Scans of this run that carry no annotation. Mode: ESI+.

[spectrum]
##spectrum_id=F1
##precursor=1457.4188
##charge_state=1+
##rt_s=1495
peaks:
• 1408.4017 1.000
• 429.0332 0.538
• 1369.0707 0.534
• 355.0940 0.495
• 1406.1306 0.262
• 1407.4254 0.228
• 1439.8661 0.156
• 857.9382 0.125
• 1442.6279 0.117
• 328.0763 0.115
• 891.4910 0.107
• 1447.1396 0.091
• 1206.9631 0.090
• 519.3956 0.088
• 1177.8896 0.082
• 445.0588 0.077
• 372.3808 0.076
• 325.0970 0.076
• 866.9338 0.075
• 652.2947 0.073
• 1279.9021 0.072
• 864.6320 0.070
• 1087.8875 0.065
• 1371.6343 0.063
• 1389.5243 0.062
• 503.0795 0.062
• 520.1741 0.061
• 1052.4335 0.059
• 875.5563 0.059
• 1419.2147 0.057
• 1021.3445 0.057
• 430.0992 0.056
• 869.6943 0.056
• 1402.8069 0.056
• 1215.6851 0.054
• 356.0131 0.054

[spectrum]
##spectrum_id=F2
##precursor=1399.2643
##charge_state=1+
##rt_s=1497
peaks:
• 1278.2589 1.000
• 1294.2849 0.219
• 1277.3792 0.194
• 1366.1705 0.183
• 1189.4349 0.175
• 1188.4142 0.165
• 1190.1295 0.136
• 1352.2266 0.130
• 1176.1583 0.113
• 851.7705 0.102
• 1276.5339 0.083
• 1116.2996 0.070
• 1264.2655 0.070
• 1174.0751 0.056
• 1293.0709 0.055
• 550.4473 0.047
• 1101.3169 0.047
• 1175.1421 0.042
• 1368.3625 0.040
• 1102.3193 0.040
• 1292.1953 0.040
• 822.5253 0.039
• 1386.7167 0.039
• 1114.6316 0.038
• 966.1154 0.037
• 1100.4006 0.036
• 1027.1968 0.033
• 985.1846 0.031
• 1313.0460 0.031
• 953.3607 0.028
• 1342.7042 0.028
• 1385.3141 0.024
• 852.8215 0.024
• 825.7845 0.023
• 877.0532 0.022
• 1351.3595 0.021

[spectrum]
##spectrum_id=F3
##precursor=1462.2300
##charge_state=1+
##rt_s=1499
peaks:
• 869.5265 1.000
• 1207.8676 0.310
• 887.6656 0.271
• 897.4735 0.165
• 1179.8992 0.140
• 841.5348 0.090
• 861.6617 0.057
• 1374.0376 0.052
• 733.5126 0.044
• 886.6453 0.043
• 843.5306 0.042
• 915.4575 0.042
• 885.8551 0.036
• 859.4048 0.035
• 575.5414 0.031
• 871.8331 0.031
• 901.5934 0.029
• 792.1221 0.029
• 1006.8406 0.029
• 576.6615 0.029
• 1426.9722 0.028
• 895.4048 0.028
• 863.7062 0.028
• 1443.9768 0.025
• 875.4124 0.025
• 1413.0273 0.025
• 849.5969 0.024
• 857.6354 0.024
• 613.4177 0.023
• 867.3685 0.023
• 605.2150 0.023

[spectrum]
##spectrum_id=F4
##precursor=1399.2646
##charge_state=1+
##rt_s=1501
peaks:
• 1277.0664 1.000
• 1189.2853 0.377
• 1293.1417 0.210
• 851.6993 0.175
• 1263.2478 0.128
• 1351.2214 0.113
• 1101.2334 0.111
• 1365.2947 0.108
• 1175.2170 0.095
• 1188.2701 0.077
• 823.6650 0.064
• 549.6791 0.063
• 824.6536 0.058
• 1275.6404 0.056
• 1312.1554 0.054
• 1100.2866 0.048
• 1115.2220 0.048
• 853.6422 0.047
• 1364.5975 0.046
• 850.5890 0.046
• 852.6937 0.046
• 1277.7678 0.038
• 821.5525 0.034
• 953.0989 0.033
• 1382.4594 0.033
• 1292.0239 0.032
• 1202.3091 0.030
• 849.6001 0.030
• 879.5771 0.028
• 1027.1147 0.028
• 822.6501 0.028
• 1174.2106 0.027
• 1201.4521 0.026
• 1087.1621 0.026
• 1261.2802 0.025
• 1099.3217 0.025

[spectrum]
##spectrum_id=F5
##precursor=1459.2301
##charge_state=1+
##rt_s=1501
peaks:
• 575.5820 1.000
• 885.7704 0.733
• 1372.5380 0.505
• 913.7805 0.349
• 1442.0760 0.251
• 1179.7560 0.242
• 1393.7170 0.239
• 1433.9989 0.227
• 1394.9080 0.226
• 857.7047 0.218
• 1402.5444 0.201
• 1412.7119 0.181
• 870.1172 0.172
• 992.4053 0.166
• 1247.2332 0.151
• 649.2925 0.147
• 1175.9701 0.145
• 845.6725 0.141
• 1400.4755 0.114
• 1129.8844 0.101
• 1424.6486 0.091
• 599.6448 0.086
• 1425.6044 0.078
• 1414.8553 0.068
• 603.6612 0.060
• 867.7306 0.056
• 882.6171 0.051

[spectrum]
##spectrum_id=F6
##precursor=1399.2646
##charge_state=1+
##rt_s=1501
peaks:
• 1276.2296 1.000
• 1188.1862 0.327
• 849.5676 0.281
• 1275.4116 0.278
• 824.5614 0.271
• 852.6523 0.269
• 822.5699 0.234
• 850.5942 0.225
• 1292.2899 0.208
• 821.5228 0.194
• 1187.2585 0.167
• 1364.2482 0.166
• 851.6018 0.165
• 823.5305 0.149
• 577.5841 0.120
• 1350.3722 0.114
• 1114.2224 0.104
• 1100.1976 0.104
• 1173.9181 0.095
• 1291.6504 0.074
• 1311.1497 0.072
• 549.5968 0.065
• 547.5883 0.064
• 576.4856 0.063
• 1202.2177 0.063
• 1261.7509 0.060
• 550.5393 0.058
• 575.4927 0.057
• 1262.3712 0.055
• 1349.7388 0.054
• 878.6906 0.052
• 1113.2781 0.050
• 548.5233 0.046
• 795.6094 0.043
• 1099.1394 0.043
• 1085.8727 0.040

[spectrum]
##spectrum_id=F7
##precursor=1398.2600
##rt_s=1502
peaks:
• 1275.3541 1.000
• 823.5558 0.830
• 849.5618 0.808
• 851.5630 0.742
• 821.4977 0.587
• 1187.1156 0.448
• 1291.2157 0.300
• 575.6047 0.275
• 1274.6388 0.267
• 577.5616 0.244
• 549.5671 0.206
• 877.6705 0.195
• 547.5085 0.183
• 1310.3364 0.174
• 1099.1038 0.172
• 1261.3080 0.171
• 1363.3242 0.148
• 1173.0696 0.147
• 1349.4617 0.112
• 795.5529 0.093
• 603.6241 0.070
• 1113.2109 0.066
• 1365.4095 0.055
• 1025.0864 0.053
• 1348.7913 0.051
• 833.6013 0.050
• 1362.4387 0.049
• 831.5798 0.046
• 850.3889 0.043
• 1289.2781 0.042
• 1085.0836 0.039
• 548.8733 0.037
• 1309.2698 0.034
• 951.1624 0.034
• 803.7140 0.033
• 1381.1107 0.032

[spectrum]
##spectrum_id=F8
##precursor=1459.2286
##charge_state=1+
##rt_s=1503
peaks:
• 1336.1909 1.000
• 1352.0823 0.465
• 1248.2412 0.299
• 1335.1880 0.208
• 1424.2123 0.189
• 1173.8530 0.130
• 1371.9250 0.091
• 1160.0989 0.082
• 1410.2942 0.081
• 1370.9675 0.080
• 866.6073 0.079
• 583.3900 0.074
• 1322.1206 0.074
• 1247.2041 0.064
• 922.9749 0.062
• 1188.3605 0.058
• 1444.8381 0.054
• 1443.2936 0.049
• 1283.0437 0.047
• 1075.1129 0.046
• 865.7621 0.043
• 1337.9940 0.040
• 1400.9125 0.038
• 1442.2832 0.033
• 1215.4614 0.032
• 1233.2246 0.029
• 1397.7319 0.029
• 1262.8048 0.029
• 1191.9725 0.028
• 1236.8921 0.028
• 1194.7467 0.027
• 1085.0033 0.027
• 1036.7461 0.026
• 1350.3868 0.026
• 1209.1067 0.026
• 1424.8665 0.026

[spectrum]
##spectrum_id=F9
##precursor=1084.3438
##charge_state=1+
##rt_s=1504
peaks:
• 237.0781 1.000
• 238.0411 0.270
• 311.1363 0.257
• 608.2739 0.115
• 312.1891 0.109
• 371.1133 0.106
• 355.1945 0.093
• 429.3285 0.090
• 997.1043 0.086
• 1067.3354 0.077
• 356.0817 0.074
• 460.1857 0.073
• 682.3777 0.070
• 385.2927 0.070
• 1052.6964 0.069
• 756.3257 0.069
• 1025.8821 0.068
• 369.2120 0.068
• 681.2298 0.065
• 503.2228 0.063
• 281.0558 0.057
• 341.0532 0.054
• 386.1730 0.053
• 415.2134 0.052
• 250.9959 0.050
• 1070.8947 0.049
• 607.1483 0.042
• 904.3123 0.041
• 997.9962 0.038
• 299.0421 0.037
• 324.9983 0.036
• 325.9662 0.035
• 430.3088 0.035
• 446.1534 0.035
• 830.3763 0.035
• 372.2559 0.034

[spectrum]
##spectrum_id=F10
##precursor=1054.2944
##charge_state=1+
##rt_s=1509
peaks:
• 355.0700 1.000
• 221.0842 0.960
• 149.0448 0.907
• 281.0511 0.869
• 299.0617 0.795
• 225.0429 0.691
• 341.0176 0.541
• 356.0702 0.536
• 359.0282 0.525
• 285.0095 0.467
• 239.0949 0.367
• 415.0369 0.365
• 300.0626 0.294
• 282.0512 0.289
• 342.0172 0.275
• 360.0293 0.241
• 222.0845 0.223
• 400.9847 0.197
• 416.0368 0.192
• 266.9988 0.176
• 344.9766 0.176
• 147.0654 0.162
• 286.0095 0.153
• 429.0875 0.141
• 226.0432 0.135
• 207.0326 0.103
• 167.0557 0.101
• 326.9652 0.100
• 401.9837 0.090
• 430.0888 0.087
• 240.0957 0.080
• 418.9962 0.070
• 345.9774 0.064
• 460.9453 0.061
• 150.0439 0.058
• 474.9987 0.055

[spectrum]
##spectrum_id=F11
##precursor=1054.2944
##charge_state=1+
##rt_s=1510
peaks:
• 355.0699 1.000
• 221.0842 0.859
• 281.0511 0.768
• 299.0616 0.715
• 149.0448 0.659
• 341.0175 0.574
• 225.0429 0.552
• 359.0285 0.542
• 285.0094 0.427
• 415.0365 0.365
• 239.0949 0.360
• 400.9847 0.198
• 344.9766 0.198
• 266.9990 0.137
• 429.0880 0.128
• 167.0555 0.111
• 326.9658 0.109
• 147.0656 0.105
• 207.0323 0.103
• 418.9944 0.068
• 475.0039 0.055
• 460.9523 0.045
• 324.9853 0.043
• 209.0111 0.042
• 295.1020 0.036
• 265.0182 0.031
• 283.0309 0.030
• 489.0604 0.027
• 268.9785 0.024

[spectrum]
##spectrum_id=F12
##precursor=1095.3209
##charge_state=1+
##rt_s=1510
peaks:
• 1078.5303 1.000
• 1016.0201 0.469
• 1033.4022 0.404
• 1083.7238 0.367
• 926.2600 0.360
• 918.8452 0.354
• 955.9702 0.311
• 1008.6748 0.295
• 912.7186 0.291
• 946.9359 0.290
• 1085.7214 0.252
• 1011.6177 0.237
• 1061.1782 0.236
• 367.2178 0.221
• 679.5790 0.195
• 1069.7657 0.191
• 661.4658 0.187
• 810.5674 0.174
• 748.5345 0.162
• 1087.7554 0.160
• 1058.6354 0.157
• 968.0820 0.153
• 1059.6995 0.152
• 1038.2871 0.148
• 793.6694 0.137
• 1079.2137 0.133
• 811.9336 0.120
• 1055.7408 0.116
• 1061.9504 0.111
• 1052.6803 0.103
• 1074.7487 0.094
• 830.1365 0.091
• 495.4976 0.074

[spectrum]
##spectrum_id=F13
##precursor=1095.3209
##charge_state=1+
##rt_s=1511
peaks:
• 1084.6587 1.000
• 1086.7559 0.678
• 1058.6691 0.631
• 1088.7096 0.498
• 1052.7733 0.476
• 1071.7100 0.429
• 1021.2195 0.419
• 1078.1024 0.383
• 1009.9637 0.349
• 898.5030 0.346
• 275.2924 0.324
• 908.1425 0.315
• 1070.6333 0.313
• 1044.7303 0.298
• 955.0248 0.263
• 1066.7310 0.258
• 785.7026 0.256
• 1046.9146 0.255
• 1090.8137 0.255
• 577.1951 0.251
• 651.2629 0.229
• 313.1799 0.228
• 713.6226 0.227
• 968.1167 0.211
• 1034.9789 0.207
• 1011.1360 0.202
• 1074.9379 0.195
• 1035.7955 0.192
• 856.0018 0.184
• 1033.8757 0.177
• 1082.7352 0.150
• 937.1241 0.113
• 620.6063 0.111
• 1051.4073 0.108
• 484.9258 0.105
• 1072.6648 0.088

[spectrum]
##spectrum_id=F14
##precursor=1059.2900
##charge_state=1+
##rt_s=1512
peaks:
• 149.0448 1.000
• 221.0843 0.920
• 357.0672 0.719
• 281.0510 0.696
• 225.0432 0.681
• 356.0699 0.604
• 299.0617 0.550
• 355.0697 0.524
• 301.0591 0.482
• 283.0485 0.479
• 300.0623 0.473
• 223.0806 0.471
• 343.0149 0.458
• 361.0260 0.454
• 239.0949 0.446
• 282.0508 0.409
• 222.0845 0.380
• 285.0099 0.375
• 358.0667 0.372
• 359.0294 0.323
• 360.0284 0.313
• 287.0059 0.312
• 341.0173 0.302
• 226.0433 0.281
• 151.0413 0.280
• 417.0366 0.261
• 227.0394 0.254
• 342.0173 0.253
• 150.0442 0.252
• 284.0489 0.228
• 286.0100 0.199
• 418.0350 0.178
• 362.0269 0.167
• 302.0592 0.163
• 241.0928 0.148
• 167.0555 0.138

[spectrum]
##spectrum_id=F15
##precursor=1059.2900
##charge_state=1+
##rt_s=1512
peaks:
• 357.0930 1.000
• 355.0986 0.651
• 356.0900 0.632
• 358.0594 0.540
• 431.1089 0.474
• 506.1471 0.424
• 505.0993 0.365
• 283.0629 0.364
• 432.0997 0.348
• 281.0589 0.343
• 430.1674 0.291
• 282.0431 0.271
• 359.0714 0.248
• 1042.1699 0.211
• 507.0856 0.206
• 504.1194 0.204
• 433.1080 0.192
• 429.1156 0.188
• 343.0258 0.173
• 341.0864 0.144
• 267.0098 0.138
• 285.0254 0.128
• 269.0067 0.127
• 508.0945 0.127
• 284.0249 0.115
• 268.0346 0.107
• 270.0084 0.103
• 341.9937 0.102
• 503.1407 0.096
• 301.1214 0.095
• 360.0559 0.092
• 299.0363 0.091
• 300.0922 0.087
• 344.1097 0.082
• 417.1564 0.068
• 434.1994 0.067

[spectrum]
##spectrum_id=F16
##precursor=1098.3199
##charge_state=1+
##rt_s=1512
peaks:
• 1067.4628 1.000
• 1038.0110 0.729
• 1089.7078 0.590
• 1062.6975 0.580
• 1044.1803 0.545
• 1068.8073 0.524
• 1070.6857 0.514
• 1069.8507 0.476
• 571.4532 0.463
• 504.2333 0.446
• 1040.5111 0.432
• 796.9370 0.425
• 1076.5729 0.422
• 1088.6968 0.379
• 1052.6055 0.378
• 849.3849 0.373
• 1080.2435 0.356
• 765.5989 0.340
• 1013.8466 0.326
• 356.1614 0.296
• 1071.6591 0.294
• 1024.2979 0.274
• 401.2147 0.237
• 967.8524 0.207
• 669.8593 0.190
• 677.4249 0.185
• 856.9943 0.177
• 1081.0137 0.170
• 957.2777 0.168
• 1093.3984 0.156
• 1048.7490 0.155
• 770.0891 0.130
• 1064.7968 0.122
• 1082.6443 0.121
• 869.7171 0.119
• 561.4243 0.095

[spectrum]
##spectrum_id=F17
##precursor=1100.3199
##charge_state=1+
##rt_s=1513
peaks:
• 355.0760 1.000
• 1082.3470 0.704
• 281.1747 0.545
• 298.9730 0.520
• 341.1126 0.508
• 1081.3043 0.470
• 1073.6705 0.408
• 1077.9728 0.395
• 1011.9067 0.368
• 429.2201 0.366
• 1066.5651 0.364
• 1087.8425 0.354
• 1089.6475 0.341
• 1075.0807 0.321
• 878.2767 0.307
• 1054.9077 0.283
• 938.2568 0.280
• 678.2950 0.278
• 1069.8644 0.277
• 1000.2496 0.267
• 1041.8267 0.267
• 1025.6442 0.250
• 1055.7935 0.238
• 912.6356 0.233
• 1096.6193 0.231
• 1094.9392 0.223
• 726.0777 0.210
• 1052.8806 0.187
• 355.7128 0.179
• 807.6493 0.179
• 867.9888 0.178
• 415.1774 0.177
• 495.4009 0.170
• 562.9312 0.164
• 264.9757 0.162
• 1068.7235 0.152

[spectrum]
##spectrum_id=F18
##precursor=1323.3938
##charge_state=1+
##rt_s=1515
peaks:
• 237.0795 1.000
• 238.0800 0.214
• 223.0656 0.113
• 239.0755 0.103
• 207.0684 0.081
• 1282.7284 0.073
• 1005.6419 0.065
• 181.0737 0.065
• 515.3193 0.062
• 654.6291 0.061
• 1268.4695 0.061
• 1089.4187 0.060
• 146.8216 0.060
• 154.1606 0.059
• 133.8293 0.058
• 334.1072 0.056
• 917.5417 0.055
• 219.9488 0.055
• 196.9879 0.050

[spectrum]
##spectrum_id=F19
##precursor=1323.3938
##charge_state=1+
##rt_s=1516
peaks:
• 237.0793 1.000
• 238.0805 0.216
• 223.0635 0.155
• 299.0617 0.058
• 406.2959 0.044
• 664.0848 0.043
• 149.0442 0.042
• 269.2274 0.041
• 207.0699 0.041
• 1023.5739 0.038
• 344.2465 0.037
• 344.8718 0.037
• 673.5355 0.037
• 178.8730 0.035
• 967.0117 0.035
• 292.9098 0.035
• 393.9741 0.035
• 90.0726 0.033
• 132.9788 0.033
• 778.8644 0.032

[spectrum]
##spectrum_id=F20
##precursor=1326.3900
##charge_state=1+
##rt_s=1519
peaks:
• 1277.3846 1.000
• 1276.5103 0.277
• 1055.4449 0.060
• 1054.3662 0.039
• 1275.3297 0.034
• 1238.0156 0.026
• 1238.9022 0.023

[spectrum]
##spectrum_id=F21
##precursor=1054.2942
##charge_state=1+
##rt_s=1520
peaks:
• 355.0700 1.000
• 221.0844 0.896
• 281.0515 0.868
• 149.0448 0.820
• 299.0617 0.792
• 225.0430 0.636
• 341.0179 0.518
• 356.0719 0.484
• 359.0283 0.437
• 285.0100 0.435
• 415.0372 0.334
• 239.0948 0.311
• 416.0372 0.246
• 282.0500 0.241
• 300.0621 0.229
• 222.0852 0.215
• 360.0286 0.187
• 342.0190 0.184
• 344.9758 0.178
• 167.0556 0.156
• 400.9834 0.151
• 266.9990 0.151
• 207.0317 0.142
• 286.0103 0.120
• 147.0655 0.114
• 226.0439 0.112
• 150.0438 0.100
• 401.9853 0.093
• 345.9785 0.082
• 240.0966 0.074
• 536.7677 0.056
• 570.0326 0.056
• 611.2469 0.053
• 125.0540 0.051
• 113.9305 0.049
• 307.9005 0.048

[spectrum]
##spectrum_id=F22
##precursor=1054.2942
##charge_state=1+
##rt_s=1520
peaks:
• 355.0701 1.000
• 221.0843 0.812
• 281.0510 0.738
• 299.0618 0.621
• 149.0449 0.556
• 225.0429 0.549
• 359.0287 0.517
• 341.0177 0.501
• 285.0095 0.429
• 415.0369 0.328
• 239.0948 0.311
• 400.9847 0.229
• 344.9763 0.164
• 429.0886 0.121
• 167.0554 0.112
• 147.0658 0.093
• 207.0323 0.086
• 266.9980 0.085
• 326.9638 0.084
• 418.9950 0.061
• 209.0120 0.061
• 324.9832 0.045
• 475.0054 0.040
• 295.1019 0.033
• 177.2190 0.023
• 259.0287 0.022
• 858.9268 0.022
• 946.6949 0.022
• 401.4891 0.021
• 128.0627 0.020

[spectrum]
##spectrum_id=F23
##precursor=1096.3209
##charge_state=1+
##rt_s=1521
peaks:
• 1079.9883 1.000
• 1078.8048 0.451
• 1075.0385 0.403
• 1037.3605 0.376
• 1062.1992 0.329
• 1065.7285 0.295
• 1084.7240 0.272
• 1042.8782 0.265
• 1080.7316 0.256
• 1012.1778 0.252
• 1038.9530 0.242
• 764.1185 0.233
• 1036.5881 0.229
• 1087.9122 0.226
• 814.6330 0.218
• 1018.3076 0.211
• 995.0180 0.207
• 1063.8634 0.205
• 1009.5000 0.199
• 511.1673 0.197
• 1053.3318 0.182
• 1093.9108 0.179
• 1085.5992 0.175
• 853.9506 0.172
• 519.0097 0.169
• 464.1957 0.141
• 1051.8143 0.141
• 727.7358 0.137
• 1050.7661 0.133
• 977.6388 0.132
• 801.0175 0.123
• 841.9020 0.120
• 983.9694 0.117
• 522.4725 0.113
• 797.5585 0.113
• 1075.7979 0.112

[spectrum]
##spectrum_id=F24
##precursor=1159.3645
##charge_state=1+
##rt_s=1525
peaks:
• 237.0792 1.000
• 238.0788 0.303
• 311.0964 0.140
• 239.0747 0.135
• 643.9290 0.118
• 223.0617 0.117
• 1146.7992 0.114
• 542.4695 0.112
• 229.2229 0.112
• 101.9368 0.110
• 487.1967 0.105
• 848.1129 0.104
• 308.1312 0.103
• 172.0157 0.103
• 274.2212 0.103
• 97.1310 0.101
• 145.8824 0.099
• 426.9524 0.099
• 117.1453 0.097
• 497.2163 0.097
• 766.1119 0.097
• 460.0739 0.092
• 104.0385 0.091
• 430.4836 0.091
• 127.8563 0.085

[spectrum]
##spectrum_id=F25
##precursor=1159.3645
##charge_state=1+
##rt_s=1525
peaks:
• 237.0651 1.000
• 238.0921 0.424
• 371.1249 0.354
• 311.1800 0.332
• 459.2087 0.309
• 1072.0353 0.295
• 1128.5272 0.273
• 281.0620 0.260
• 355.0352 0.247
• 831.4131 0.243
• 445.2346 0.241
• 1114.5659 0.172
• 385.2023 0.172
• 938.0574 0.169
• 535.1881 0.167
• 904.5928 0.158
• 447.2661 0.148
• 608.3224 0.148
• 312.1775 0.147
• 460.2343 0.146
• 461.1600 0.146
• 239.0872 0.142
• 313.1023 0.138
• 1142.3033 0.133
• 429.1010 0.132
• 533.2767 0.128
• 683.2231 0.122
• 905.5699 0.121
• 830.7607 0.117
• 998.0645 0.112
• 755.3094 0.108
• 1053.4203 0.102
• 356.0378 0.101
• 1124.6677 0.099
• 1111.7598 0.097
• 1117.9039 0.091

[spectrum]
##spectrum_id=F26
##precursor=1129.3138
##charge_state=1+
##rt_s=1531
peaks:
• 221.0844 1.000
• 149.0449 0.830
• 355.0703 0.778
• 281.0512 0.743
• 225.0431 0.692
• 341.0176 0.618
• 299.0619 0.616
• 359.0285 0.547
• 285.0097 0.465
• 239.0950 0.390
• 356.0705 0.348
• 357.0677 0.271
• 360.0291 0.227
• 342.0179 0.223
• 361.0262 0.206
• 222.0850 0.204
• 415.0367 0.204
• 282.0516 0.200
• 343.0166 0.197
• 300.0623 0.187
• 266.9990 0.177
• 400.9840 0.171
• 207.0325 0.151
• 301.0589 0.143
• 147.0657 0.141
• 429.0888 0.139
• 286.0096 0.139
• 283.0488 0.138
• 167.0555 0.136
• 226.0435 0.131
• 344.9764 0.129
• 223.0809 0.115
• 416.0383 0.104
• 227.0389 0.097
• 287.0070 0.093
• 402.9830 0.093

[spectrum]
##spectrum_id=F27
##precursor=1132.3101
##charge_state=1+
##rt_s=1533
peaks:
• 221.0843 1.000
• 149.0449 0.962
• 225.0430 0.731
• 299.0622 0.606
• 355.0698 0.590
• 281.0507 0.573
• 357.0678 0.557
• 359.0284 0.503
• 341.0170 0.444
• 285.0102 0.407
• 361.0255 0.406
• 356.0706 0.396
• 343.0154 0.384
• 222.0853 0.368
• 283.0484 0.358
• 239.0951 0.328
• 342.0159 0.310
• 360.0291 0.300
• 223.0805 0.278
• 151.0417 0.272
• 301.0590 0.265
• 227.0390 0.252
• 282.0511 0.248
• 287.0055 0.229
• 300.0644 0.219
• 147.0660 0.167
• 358.0677 0.162
• 415.0367 0.162
• 267.0009 0.161
• 400.9810 0.154
• 417.0371 0.151
• 241.0911 0.144
• 286.0110 0.139
• 207.0335 0.137
• 226.0428 0.135
• 150.0436 0.134

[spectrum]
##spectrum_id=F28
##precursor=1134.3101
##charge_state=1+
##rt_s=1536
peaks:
• 431.1007 1.000
• 357.0952 0.708
• 432.0796 0.534
• 356.0718 0.472
• 433.0784 0.442
• 430.1348 0.441
• 358.0652 0.435
• 355.0644 0.414
• 342.9893 0.305
• 429.0957 0.300
• 359.0629 0.292
• 283.0127 0.246
• 505.1258 0.237
• 1117.1768 0.215
• 340.9820 0.197
• 506.2183 0.186
• 281.0215 0.174
• 282.0269 0.158
• 507.0983 0.143
• 434.1823 0.141
• 342.0384 0.137
• 344.0161 0.133
• 345.0741 0.118
• 267.0384 0.115
• 284.0021 0.107
• 360.1359 0.107
• 285.0520 0.102
• 1116.1018 0.097
• 268.9799 0.094
• 504.1401 0.085
• 361.0150 0.082
• 327.0431 0.073
• 299.0533 0.064
• 325.0225 0.056
• 418.1122 0.055
• 508.1973 0.053

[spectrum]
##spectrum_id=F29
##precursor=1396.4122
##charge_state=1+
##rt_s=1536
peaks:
• 237.0793 1.000
• 238.0798 0.152
• 223.0634 0.142
• 225.0452 0.055
• 299.0648 0.047
• 281.0512 0.043
• 650.2170 0.037
• 209.1793 0.036
• 362.3358 0.035
• 789.4760 0.034
• 625.6953 0.034
• 247.3008 0.032
• 176.9763 0.032
• 825.8170 0.032
• 801.2136 0.032
• 266.2161 0.032
• 426.7437 0.031
• 696.7330 0.031
• 372.0397 0.031
• 479.4841 0.030
• 598.2628 0.029
• 90.0840 0.029
• 223.9077 0.029

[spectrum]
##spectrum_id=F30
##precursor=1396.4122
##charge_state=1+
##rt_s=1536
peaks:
• 1348.5314 1.000
• 1347.9067 0.323
• 1347.0952 0.161
• 1126.4561 0.125
• 1125.3621 0.057
• 1052.4257 0.051
• 904.4445 0.024
• 1051.2363 0.022
• 607.2844 0.021

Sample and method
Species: Homo sapiens
Mass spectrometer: LTQ Orbitrap Velos
Treatment: mock infection (no virus)
Material: hepatocarcinoma cell line cells
Time: 8 h
Method: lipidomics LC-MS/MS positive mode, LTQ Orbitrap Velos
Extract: chloroform/methanol lipid phase (MPLEx)
Title: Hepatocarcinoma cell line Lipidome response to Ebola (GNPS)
